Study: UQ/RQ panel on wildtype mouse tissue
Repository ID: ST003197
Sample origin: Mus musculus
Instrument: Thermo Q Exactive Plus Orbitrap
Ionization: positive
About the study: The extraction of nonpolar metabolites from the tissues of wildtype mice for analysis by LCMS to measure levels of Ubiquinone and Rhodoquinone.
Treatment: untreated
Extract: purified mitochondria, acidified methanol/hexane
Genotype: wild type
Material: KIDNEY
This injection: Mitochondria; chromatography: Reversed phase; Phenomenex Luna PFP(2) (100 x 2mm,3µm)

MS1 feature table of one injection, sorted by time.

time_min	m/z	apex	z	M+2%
6.88	899.738	1.4e5	-	-
6.88	884.784	1.3e5	-	-
6.88	604.526	1.2e5	-	-
6.88	631.632	7.7e4	-	-
6.88	677.474	4.6e4	-	-
6.88	900.222	4.5e4	-	-
6.89	940.763	4.6e4	-	-
6.89	954.709	4.6e4	-	-
6.89	901.171	4.2e4	-	-
6.89	899.226	4.1e4	-	-
6.90	795.630	5.3e4	-	-
6.90	636.623	3.8e4	-	-
6.91	956.882	8.0e4	-	-
6.91	873.735	4.4e4	-	-
6.91	610.583	3.8e4	-	-
6.92	878.771	6.5e4	-	-
6.92	810.603	4.9e4	1	-
6.93	880.095	1.2e5	1	-
6.93	953.705	7.6e4	-	-
6.93	886.218	5.4e4	-	-
6.93	649.451	5.1e4	-	-
6.94	913.748	1.0e5	-	-
6.94	647.463	7.7e4	1	-
6.94	880.458	5.8e4	-	-
6.94	652.443	5.1e4	1	-
6.94	885.700	4.9e4	-	-
6.94	887.220	4.9e4	2	-
6.94	773.538	4.3e4	-	-
6.95	880.392	6.8e4	-	-
6.96	851.798	1.3e5	-	-
6.96	880.024	1.0e5	1	-
6.96	761.583	5.4e4	-	-
6.97	914.748	6.7e4	1	-
6.97	787.606	5.8e4	-	-
6.97	874.230	4.8e4	-	-
6.99	854.068	5.9e4	1	-
7.00	937.703	1.5e5	1	67
7.00	873.716	8.3e4	-	-
7.00	886.710	6.3e4	-	-
7.02	887.743	1.0e5	1	-
